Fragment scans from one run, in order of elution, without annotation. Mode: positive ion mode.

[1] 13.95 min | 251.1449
Peak m/z = 102.9270 103.0038 105.0295 105.0679 109.0609 114.9459 116.0524 117.0601 117.0823 118.0699 119.0845 121.0612 121.0833 122.9668 123.0799 130.0758 130.9875 132.0492 134.1016 134.8889 134.9146 139.0626 140.9138 142.0690 143.0885 148.1146 150.0947 180.9057
norm. int. = 23 28 15 100 42 16 35 20 20 19 53 36 16 17 46 16 31 29 21 53 24 17 17 77 45 18 28 30

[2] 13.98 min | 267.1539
Peak m/z = 105.0661 107.0542 109.0572 110.9809 111.0790 113.0562 113.9604 115.0524 116.9680 116.9965 117.0693 119.0799 119.1087 120.0865 121.0989 123.0766 126.0959 128.0592 129.0345 135.0825 139.0815 152.0676 157.9602 163.1047 172.1062 176.8801 188.9112 236.0638
norm. int. = 66 26 82 26 29 55 32 37 28 34 32 89 32 37 76 100 44 49 52 68 37 37 36 51 37 30 42 40

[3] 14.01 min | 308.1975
Peak m/z = 101.0591 105.0733 112.9637 113.0661 113.0953 117.0039 120.9846 121.1019 121.9861 123.1008 124.0845 128.9435 132.9157 132.9509 135.0937 138.0152 139.0107 146.9110 151.0755 151.1120 160.1105 170.1118 173.0957 174.9368 184.9197 196.1291 197.1443 280.1860
norm. int. = 35 16 11 20 13 13 10 23 11 10 9 11 14 18 12 11 8 17 11 13 21 11 13 25 11 100 35 9

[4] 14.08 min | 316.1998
Peak m/z = 107.0800 108.0395 109.0623 109.0965 109.8739 109.9785 111.0750 112.9013 114.9495 119.0847 120.0970 121.0971 122.0613 123.0788 123.1255 125.0629 130.0584 132.9653 133.0606 133.0958 137.0977 144.9286 147.9925 151.0752 159.0716 174.9625 258.2277 271.0659
norm. int. = 39 24 61 26 23 47 100 31 26 23 23 50 31 52 38 53 76 32 33 25 37 36 34 50 41 37 43 25

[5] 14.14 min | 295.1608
Peak m/z = 102.9941 105.0482 105.0815 107.0839 109.1031 111.0444 111.0777 117.0676 119.0833 119.9862 120.9471 121.0612 121.0906 129.0717 134.8936 136.9250 147.1027 149.1260 156.0903 158.1165 158.9193 170.9774 176.9581 187.0031 191.0142 205.8121 224.1148 267.0938
norm. int. = 21 29 19 37 23 35 17 26 16 17 22 100 53 37 18 35 17 32 26 21 21 32 17 17 25 26 21 19

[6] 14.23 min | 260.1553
Peak m/z = 100.9295 103.0479 107.0470 107.0876 108.0872 109.0630 111.0470 114.9555 115.0047 115.9772 116.9767 118.9188 119.0826 121.0619 121.0976 122.0550 122.9481 123.0863 126.0583 130.9227 130.9828 137.0899 138.1012 140.9119 158.0688 172.0253 174.9514 175.9743
norm. int. = 100 57 39 38 26 49 70 57 26 27 35 30 32 36 39 39 87 53 31 26 30 28 46 31 37 36 60 26

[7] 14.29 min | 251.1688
Peak m/z = 103.0322 103.0510 105.0271 105.0739 109.0598 109.9757 111.0365 111.0743 111.0997 116.0550 116.9924 117.0617 118.9868 120.0535 121.0620 122.0666 123.0751 124.9948 133.0233 133.0992 134.8899 134.9665 137.0563 145.0954 147.0453 151.8536 170.0595 179.0524
norm. int. = 40 41 49 75 100 52 54 69 37 54 67 46 39 44 86 64 59 41 51 54 54 65 75 55 76 40 38 39

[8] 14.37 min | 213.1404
Peak m/z = 101.9732 105.0667 107.0840 107.9846 109.0633 110.0639 113.0141 115.0580 118.9783 119.0885 120.0723 120.9489 120.9744 122.9450 122.9700 123.0793 129.0747 130.0642 131.9237 131.9781 133.9215 143.0557 143.0983 151.8669 168.0547 171.0471 188.1350 198.0245
norm. int. = 24 50 73 29 100 28 28 47 83 50 35 38 32 65 30 72 60 76 89 24 74 23 24 23 49 40 57 49

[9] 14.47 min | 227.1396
Peak m/z = 100.9502 101.9555 103.9480 105.0726 107.0848 109.0644 109.1355 110.9738 111.0018 111.0698 113.0521 113.9609 118.9161 119.0496 119.0876 120.0867 121.0131 121.0978 122.9507 123.0758 123.1090 127.0502 129.0743 134.1121 142.0725 144.9633 145.0593 157.0714
norm. int. = 100 31 15 20 30 27 14 21 14 19 16 19 14 17 17 28 14 37 17 76 32 22 13 17 19 31 23 19

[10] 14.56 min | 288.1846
Peak m/z = 107.0819 108.0914 108.9547 109.0617 109.1002 114.0855 114.9397 114.9851 119.0807 121.0895 123.0742 123.1134 124.9993 125.0961 128.8733 129.0724 135.0373 135.0860 136.9348 137.0868 144.9166 145.0910 147.1215 152.0792 152.9045 158.0826 187.0373 230.0511
norm. int. = 38 83 56 77 81 35 50 59 74 46 100 75 48 37 32 66 47 47 46 39 41 61 32 38 68 35 34 33

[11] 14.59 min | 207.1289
Peak m/z = 102.0076 102.9939 103.0501 105.0628 106.0260 106.0627 107.0479 108.0769 110.9871 111.0063 115.0500 117.0638 120.0776 123.0414 127.0471 128.0546 128.1044 130.8773 131.0762 134.8945 139.0898 144.0836 144.1080 146.0953 146.1475 150.0892 167.0437 168.0871
norm. int. = 29 100 14 92 17 59 50 30 22 11 26 42 37 19 24 42 11 51 17 32 24 15 12 26 14 23 30 16

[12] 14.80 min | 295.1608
Peak m/z = 100.9363 108.0822 111.0466 113.0538 118.9173 119.0864 121.0913 122.0536 122.9521 123.0760 125.0579 130.0734 133.0899 137.0907 139.0063 140.9065 145.0970 150.0855 156.0978 160.0073 163.1123 174.0948 178.0681 185.0873 191.1421 204.1299 227.1353 293.0088
norm. int. = 23 27 57 25 24 48 41 31 43 100 39 36 58 59 23 22 30 29 29 22 28 54 23 30 25 41 33 27

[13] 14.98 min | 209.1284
Peak m/z = 102.9973 104.9576 105.0690 106.0564 107.0847 107.9464 108.0431 108.0753 108.1145 109.0605 114.9970 118.0603 119.0871 120.9484 121.0720 122.9397 122.9623 125.0567 130.9166 134.8880 135.0831 136.0833 138.9670 142.0637 151.1420 152.0629 165.0250 178.0672
norm. int. = 100 27 74 43 21 33 30 34 17 17 39 23 50 68 20 32 27 33 17 32 30 18 56 27 28 18 28 18

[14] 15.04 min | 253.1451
Peak m/z = 100.9290 101.0152 105.0661 108.0564 109.1040 112.9630 114.9489 116.9907 117.0686 119.0857 119.1110 121.0909 122.0803 122.9376 123.0793 129.0690 134.1100 134.8906 135.0021 135.1054 142.0735 144.0508 144.0900 144.9606 146.0692 147.0796 155.0905 211.0877
norm. int. = 78 100 87 79 57 87 82 83 86 76 43 67 69 44 49 83 55 56 42 46 76 49 50 58 50 96 43 63

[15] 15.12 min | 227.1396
Peak m/z = 100.9271 100.9557 102.0061 104.9285 104.9512 105.0724 106.0701 107.0817 109.0540 109.0738 111.0446 115.0525 115.0785 117.0528 119.0846 121.0055 123.0375 123.0798 123.1353 124.0748 133.8984 134.8999 137.0929 138.9634 144.0739 151.1085 153.0476 183.0774
norm. int. = 45 45 11 27 9 100 15 21 13 9 11 22 9 20 20 9 27 95 23 27 22 28 24 10 23 13 10 13

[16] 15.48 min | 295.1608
Peak m/z = 107.0848 109.0630 111.0441 112.0949 113.0129 114.9243 114.9799 115.0725 116.0577 117.0034 117.0635 119.0958 121.0845 122.0708 123.0761 125.0520 131.0721 133.1078 134.0652 134.8891 136.9298 145.0908 163.0368 168.9832 198.8320 224.0645 253.0806 271.0741
norm. int. = 49 100 72 35 37 52 65 53 61 72 45 44 37 78 57 56 44 43 45 84 88 40 86 58 38 65 63 72

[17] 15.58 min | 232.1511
Peak m/z = 104.0516 105.0702 107.0476 107.0714 111.0534 111.0796 113.0542 116.0674 118.0684 119.0841 121.0800 123.0789 131.0592 132.0687 133.0971 134.8895 135.0955 137.0485 142.0759 145.0925 147.1000 157.0547 159.1125 160.1113 171.0490 195.0715 218.0955 228.0968
norm. int. = 72 61 86 50 79 79 45 57 100 43 93 47 81 52 44 60 44 61 80 99 44 41 44 80 52 59 43 46

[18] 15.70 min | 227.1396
Peak m/z = 100.9297 100.9585 104.0538 105.0645 107.0569 107.0837 109.0615 109.0945 115.0502 117.0064 120.0884 121.0231 121.0993 123.0799 123.1161 134.8885 136.0452 143.0418 155.0554 158.0746 168.0607 170.0657 196.0765 199.0852 201.0770 211.0592 217.1073 225.0761
norm. int. = 47 31 23 52 50 49 63 25 22 22 41 43 24 35 30 45 69 59 100 32 36 24 45 26 65 27 54 76

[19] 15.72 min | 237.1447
Peak m/z = 101.9702 104.9923 105.0618 109.0634 113.0534 115.0476 116.9902 118.0709 119.0390 119.0823 121.0700 123.0435 123.0805 129.0591 133.1075 134.0303 135.0865 136.0464 139.0555 144.0528 146.1004 155.1151 165.0598 181.0618 192.0655 199.0725 220.0414 228.1052
norm. int. = 67 41 84 53 34 74 95 49 40 62 37 36 94 50 36 48 93 72 100 38 44 47 56 40 40 34 50 57

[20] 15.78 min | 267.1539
Peak m/z = 102.9456 105.0663 106.0624 107.0870 108.9603 109.1017 110.9699 111.0385 111.0776 116.9935 117.0642 118.0709 120.9599 121.0584 121.1035 123.0836 136.0564 136.0849 137.0815 139.1319 144.0277 144.0712 146.1009 151.0701 156.0853 157.0993 165.0620 255.0877
norm. int. = 25 100 23 18 15 13 27 18 28 66 59 16 39 25 16 51 21 29 25 15 15 17 18 14 26 14 15 13

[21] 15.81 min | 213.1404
Peak m/z = 103.0430 104.9338 104.9629 105.0376 105.0659 105.0888 106.0694 107.0830 108.0540 109.0653 110.0675 111.0816 114.0411 115.0472 116.0534 117.0681 119.0951 121.1058 128.0527 131.9268 137.0897 139.0058 146.0690 161.0584 170.0600 172.0917 186.1094 198.1255
norm. int. = 41 46 68 31 63 33 65 29 28 100 29 66 37 30 77 100 76 42 68 49 28 45 38 34 74 54 45 80

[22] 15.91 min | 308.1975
Peak m/z = 102.0122 105.0681 105.1222 109.0988 110.0621 111.0406 113.0676 113.1000 121.0684 122.0652 124.9961 126.9169 128.9417 134.0176 136.1077 137.0960 144.9166 151.0707 156.0962 159.9901 160.1017 163.0418 163.0677 175.9176 196.1284 202.9054 266.0438 269.0688
norm. int. = 15 26 9 9 10 32 9 17 21 9 13 10 12 9 11 29 12 9 12 15 20 24 20 16 100 13 13 13

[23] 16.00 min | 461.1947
Peak m/z = 103.0543 106.0731 107.0784 123.0633 164.1215 166.0944 240.1002 254.0736 255.1194 256.1237 268.1381 270.1460 282.1124 283.1201 284.1212 284.1997 296.1295 299.1104 311.1513 312.1526 313.1590 326.1489 327.1597 330.1324 331.0833 350.0935 377.1273 378.1346
norm. int. = 6 4 5 4 4 3 5 8 10 4 5 5 8 100 21 3 4 13 36 10 6 4 5 4 4 4 10 4

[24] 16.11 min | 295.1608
Peak m/z = 101.0621 105.0680 107.0833 109.0624 109.0959 111.0473 111.0768 113.9579 121.0679 121.0987 123.0843 124.0831 133.0597 134.9139 134.9867 136.9296 142.0805 147.9207 152.0628 163.0813 164.9161 167.8521 175.9153 178.0617 179.0747 206.0565 211.0830 214.9782
norm. int. = 27 54 31 57 41 24 95 18 21 38 49 23 100 30 25 46 27 21 21 18 24 25 17 19 31 50 21 19

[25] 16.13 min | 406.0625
Peak m/z = 100.9681 101.0618 101.9502 113.9612 123.0552 123.9824 124.9905 126.9474 128.9452 130.9427 132.9257 139.0379 149.0608 155.0674 162.9642 164.0626 166.0524 166.9447 174.9579 176.0450 179.0894 196.1130 205.9419 218.9259 256.1747 256.8535 280.1279 287.1115
norm. int. = 33 34 19 26 66 57 28 100 38 53 16 18 39 22 50 21 18 26 27 41 17 19 20 21 23 18 27 23

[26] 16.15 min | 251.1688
Peak m/z = 100.9289 100.9624 103.0563 103.1000 105.0729 107.0823 108.0782 109.1040 116.9986 117.0741 118.9967 119.0849 122.0688 123.0788 128.0565 132.0908 133.0608 134.8954 135.0779 136.0531 136.0829 137.0218 145.0478 145.0966 151.9262 155.0838 165.0765 173.0235
norm. int. = 55 38 30 28 75 56 50 30 64 29 51 67 59 89 59 65 50 32 45 100 39 35 29 29 40 62 43 64

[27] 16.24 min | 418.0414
Peak m/z = 100.9733 102.9638 109.0643 109.9814 112.0781 114.9893 126.9528 126.9775 130.9433 136.9420 137.9513 139.9555 142.9857 143.9753 148.1053 154.9926 158.9896 160.9869 163.9480 165.0800 168.9821 169.0802 178.9510 179.0314 216.8597 222.8450 222.9443 234.8980
norm. int. = 63 27 53 32 30 41 100 69 30 27 27 27 31 53 29 42 61 40 90 25 46 67 25 26 37 30 33 57

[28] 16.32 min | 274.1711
Peak m/z = 100.9220 102.9974 105.0707 107.0432 108.0890 109.1003 111.0434 113.0547 113.9568 118.0760 119.0832 121.0921 122.0730 123.0806 123.1093 126.9490 128.0561 135.1089 140.9514 144.9119 144.9590 147.1276 150.0892 170.0648 172.9547 173.9599 174.9472 179.1002
norm. int. = 25 19 12 14 19 20 13 30 19 13 49 42 11 21 13 11 17 13 12 11 74 22 10 11 100 19 78 12

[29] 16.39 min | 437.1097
Peak m/z = 102.9956 110.9754 120.0163 126.8605 126.9675 136.9904 142.9911 143.0875 143.9984 148.1123 161.0561 168.1153 170.0856 174.9414 183.0899 185.1252 186.9810 187.9793 199.0942 200.0065 213.1020 221.0598 223.0932 226.1286 250.9370 252.9509 301.1506 393.2558
norm. int. = 22 18 23 18 35 17 100 16 24 17 22 16 29 33 18 26 62 15 15 27 27 15 29 14 18 18 22 17

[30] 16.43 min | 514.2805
Peak m/z = 107.0845 109.0975 119.0825 123.0569 133.0941 135.1167 138.1027 145.0999 147.0788 147.1151 149.1352 159.1148 161.1363 169.1056 174.9316 177.1290 181.1009 197.1365 199.1532 211.1499 213.1664 223.1442 225.1791 229.1568 239.1920 251.1829 279.1704 307.2438
norm. int. = 75 79 100 52 38 54 34 88 34 47 36 47 41 60 78 32 32 63 32 60 35 58 35 33 34 56 37 93

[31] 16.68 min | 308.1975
Peak m/z = 103.0341 107.0829 109.0695 110.0907 111.0824 118.9907 121.0526 121.0993 123.0536 123.1048 124.0757 127.0178 131.0817 134.9396 135.0872 141.0693 147.0861 148.0639 150.0934 155.0757 159.1147 159.8387 161.0882 162.0565 162.0889 173.0978 175.9554 196.1328
norm. int. = 22 47 29 15 38 22 22 29 100 22 13 27 31 17 36 28 14 14 13 24 23 25 58 15 20 23 15 75

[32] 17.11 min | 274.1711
Peak m/z = 105.0635 109.0624 111.0442 111.0795 112.0757 115.0520 116.0395 117.0677 118.9341 121.1087 122.9902 123.0764 123.1093 133.0979 134.0886 134.8955 137.0583 138.9592 144.0799 144.9553 146.9483 158.0918 172.9516 174.9508 175.0640 181.0840 198.8750 225.0991
norm. int. = 22 53 32 53 21 22 43 26 29 23 27 23 26 82 29 19 38 24 22 50 20 23 100 74 28 28 20 25

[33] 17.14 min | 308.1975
Peak m/z = 105.0728 106.0743 107.0840 108.0402 109.0963 114.9822 117.0693 122.0742 123.0441 123.0739 128.9432 131.0910 131.9268 137.0516 137.0873 147.0692 150.0884 151.0537 155.0829 160.0883 161.0954 161.1273 168.8941 171.1148 174.9216 178.8805 188.1196 196.1313
norm. int. = 15 19 20 9 15 10 25 12 22 13 21 12 11 26 14 12 14 24 14 11 17 9 10 9 10 18 10 100

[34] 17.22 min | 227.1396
Peak m/z = 100.9304 100.9613 100.9921 103.0587 105.0284 105.0681 106.9562 107.0496 107.9233 108.9837 109.0632 109.0967 111.0770 115.0459 119.0829 119.1161 120.0873 120.9501 122.0685 122.9860 123.0748 123.1076 134.8906 144.9583 145.0588 152.9018 173.1184 201.1014
norm. int. = 58 66 27 67 29 65 27 36 28 95 99 67 29 27 78 28 47 30 27 26 45 29 36 100 39 35 32 25

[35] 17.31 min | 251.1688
Peak m/z = 103.0053 103.0536 105.0107 105.0733 107.0462 107.0790 109.0581 109.0946 116.9949 118.9207 119.0880 120.0825 121.0713 121.0993 122.9906 127.0491 129.0692 130.9886 133.0912 134.0949 135.0030 137.0526 144.0914 145.0571 151.0539 153.0446 194.1463 208.0328
norm. int. = 26 74 26 91 72 43 64 27 85 40 80 35 53 29 22 36 100 28 25 36 22 32 23 28 28 61 22 25

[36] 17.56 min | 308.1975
Peak m/z = 103.0486 105.0671 109.0604 109.0955 119.0899 123.0791 129.0672 131.9115 134.8891 135.0822 149.0476 150.0905 153.0946 154.0771 159.1240 161.1135 161.1358 161.9138 163.0015 164.1105 172.9315 174.0914 179.0659 181.0868 182.0686 196.1307 196.9557 215.0589
norm. int. = 35 16 21 27 37 58 15 13 26 28 15 15 14 14 14 19 13 13 15 22 27 15 23 19 15 100 13 22

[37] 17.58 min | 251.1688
Peak m/z = 100.9295 101.0227 105.0689 107.0818 109.0629 109.0902 109.9646 115.0567 116.0637 116.9939 118.0231 118.9242 119.0805 123.0391 123.0729 129.0608 134.0956 135.0783 135.9862 137.1006 141.0757 145.0766 147.0954 150.9340 151.0761 154.0593 179.1094 195.1007
norm. int. = 13 9 40 41 27 10 12 11 34 20 10 22 26 15 12 28 19 100 13 11 14 18 13 10 11 13 17 11

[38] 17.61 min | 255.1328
Peak m/z = 105.0707 107.0838 108.9851 111.0801 119.0860 121.0972 123.0789 135.0806 136.0830 144.9595 145.0617 145.9656 146.9574 149.0940 172.9556 173.0634 173.9614 174.9498
norm. int. = 4 6 14 4 4 5 5 40 9 100 4 6 8 7 98 3 5 11

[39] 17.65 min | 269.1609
Peak m/z = 100.9310 103.0521 104.0673 105.0691 109.0682 111.0092 111.0419 111.0775 116.9960 117.0697 118.9213 119.0083 120.9555 121.1003 122.9488 123.0830 125.0919 127.0456 129.0669 136.9322 145.1004 149.0592 152.9008 156.0967 160.9113 161.0906 175.1102 178.8996
norm. int. = 59 54 24 33 35 27 97 68 23 60 48 25 27 23 31 67 45 23 49 42 40 45 100 26 36 26 58 43

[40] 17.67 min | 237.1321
Peak m/z = 102.0322 103.0018 105.0679 107.0372 107.8977 108.0732 114.9948 116.0511 116.9941 117.0581 118.9154 121.0971 123.0790 124.1588 129.0609 130.9879 131.0836 134.0276 134.0707 135.0805 136.0746 140.0480 142.0695 143.0543 146.0845 148.0874 150.8845 164.0466
norm. int. = 20 16 100 12 10 15 10 17 19 22 11 19 70 13 11 10 34 13 20 55 21 11 20 10 9 37 9 16

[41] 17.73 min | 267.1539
Peak m/z = 101.0637 105.0692 107.0848 109.0628 110.0348 110.0729 111.0401 112.0852 113.0533 115.9612 116.9928 117.0674 118.9142 119.0560 120.9538 121.0617 123.0778 128.9434 134.8883 136.0863 139.0801 144.9582 149.0630 152.1126 152.9545 153.0782 161.0912 171.8447
norm. int. = 64 100 78 55 33 33 41 39 59 45 83 35 43 35 41 54 84 34 79 67 39 66 42 54 65 44 40 33

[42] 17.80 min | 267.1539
Peak m/z = 102.9412 105.0726 106.0717 107.0821 111.0795 113.0462 116.9896 117.9919 118.0668 119.0105 121.1050 122.1079 123.0773 123.1111 124.0760 125.0963 129.0679 131.0874 136.0866 137.0907 138.9684 142.0793 146.1010 147.1058 149.1462 156.0978 191.9019 219.0052
norm. int. = 12 100 24 40 49 16 13 13 18 20 37 22 48 37 14 23 13 20 27 18 31 20 18 35 18 18 13 32

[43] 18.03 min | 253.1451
Peak m/z = 105.0701 107.0467 111.0409 111.0792 113.9575 116.9907 117.9948 119.0847 120.0797 121.0983 122.0876 130.9199 133.0958 133.9065 134.1050 135.0809 140.9404 144.9606 145.0637 145.1027 151.0712 152.8980 155.0235 159.0817 169.0548 172.9549 173.0199 173.0708
norm. int. = 10 5 4 5 5 14 12 28 4 11 4 6 4 7 4 33 5 96 5 5 5 5 4 5 5 100 8 4

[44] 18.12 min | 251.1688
Peak m/z = 100.9311 101.0134 101.0562 102.9967 105.0320 105.0680 106.0664 107.0800 109.0623 109.1077 113.0655 116.9864 117.0720 118.0688 119.0819 123.0371 123.0803 128.0662 133.8982 136.0775 137.0948 147.1046 149.0187 152.9015 157.0800 158.0441 181.0722 198.0631
norm. int. = 20 20 21 11 12 81 13 48 100 17 12 38 76 12 40 14 21 24 11 29 30 13 17 25 17 13 13 16

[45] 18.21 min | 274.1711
Peak m/z = 101.9666 105.0689 107.0383 110.9539 111.0453 111.9009 113.9611 114.9798 115.0532 115.0801 119.0846 121.0838 122.9487 123.0827 133.0947 137.1038 140.9516 144.9592 146.9602 147.1140 149.1301 161.0876 164.8673 170.1015 171.1053 171.9635 172.9585 174.9549
norm. int. = 18 57 16 23 24 19 27 16 37 16 20 24 48 15 15 16 39 50 50 17 23 18 14 21 26 18 100 57

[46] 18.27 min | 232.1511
Peak m/z = 100.9313 108.0530 108.9850 109.0991 109.9893 110.9800 111.0784 116.9789 119.0809 120.0830 129.0734 132.9020 132.9209 133.0952 134.0946 134.8841 143.0332 143.0840 144.0445 146.0900 146.9577 148.9552 157.0382 158.0887 158.1121 159.0712 159.0986 169.0982
norm. int. = 20 16 41 21 22 82 17 18 38 38 17 25 20 24 39 40 19 23 19 52 100 42 24 18 18 34 35 18

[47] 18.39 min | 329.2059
Peak m/z = 105.0786 106.0667 107.0791 112.9832 119.0830 123.0836 125.0569 127.0566 129.0368 129.0699 131.0784 133.1083 142.0894 143.0381 147.1186 150.9816 159.1170 161.0725 161.0983 168.9951 169.8727 172.8679 173.0785 174.0971 201.8689 217.0974 238.1269 265.1162
norm. int. = 48 49 48 40 65 90 100 43 38 99 96 47 51 40 47 46 47 69 53 40 42 72 40 55 54 49 41 56

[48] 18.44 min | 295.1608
Peak m/z = 100.0458 103.0557 105.0651 107.0769 109.0608 109.0986 113.9599 119.0826 121.0581 122.0926 123.0756 128.9669 130.9200 133.0944 133.9203 137.0495 142.0756 149.0896 158.0691 159.1174 162.0161 185.1339 187.1467 187.1924 189.0814 199.9330 203.1068 279.1525
norm. int. = 60 61 95 74 56 93 45 49 47 64 41 49 50 50 41 88 41 51 84 57 89 84 71 44 100 53 42 66

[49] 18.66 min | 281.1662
Peak m/z = 100.9971 101.0536 105.0621 106.9765 107.0815 107.1130 107.9070 116.9960 122.9410 123.0784 124.9977 129.0670 131.0800 133.0902 134.0911 134.8876 136.9337 140.0576 142.0839 154.9141 156.0778 157.0960 159.1100 167.0698 168.0951 179.0644 180.0360 205.1344
norm. int. = 18 45 21 17 100 31 14 28 26 89 36 19 27 33 42 17 37 26 21 14 15 25 21 30 28 29 32 16

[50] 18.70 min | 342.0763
Peak m/z = 107.0818 109.0617 119.0833 121.0712 124.9974 133.1140 139.0590 144.9627 146.9591 147.0781 150.9549 153.0502 158.1046 165.0744 168.9983 170.0692 172.9568 173.0523 173.0970 173.9586 174.9534 175.0350 175.1065 180.9352 182.0414 229.8988 242.1529 270.1612
norm. int. = 13 6 6 9 6 12 5 21 11 18 5 4 8 5 5 5 100 6 4 6 59 6 9 4 5 4 9 5

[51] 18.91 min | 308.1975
Peak m/z = 107.0799 109.0673 111.0439 113.9091 119.0908 122.1071 123.0068 123.0799 124.9904 125.0898 128.0639 131.0831 133.0579 135.0016 135.0420 139.0710 142.0825 145.9193 153.0788 156.9159 157.1032 158.1093 161.0249 165.0749 184.0984 196.1317 197.1412 224.1412
norm. int. = 24 35 73 23 24 45 29 24 35 26 27 77 31 34 45 25 39 39 24 34 34 29 25 26 29 100 35 25

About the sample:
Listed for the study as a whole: rat, mouse
Instrument: 6530 QTOF/MS
Preparation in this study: Plasma samples from orally dosed animals analysed by LC-MS/MS on an Agilent 6530 QTOF.
Material: plasma
Time: 4 h
Study: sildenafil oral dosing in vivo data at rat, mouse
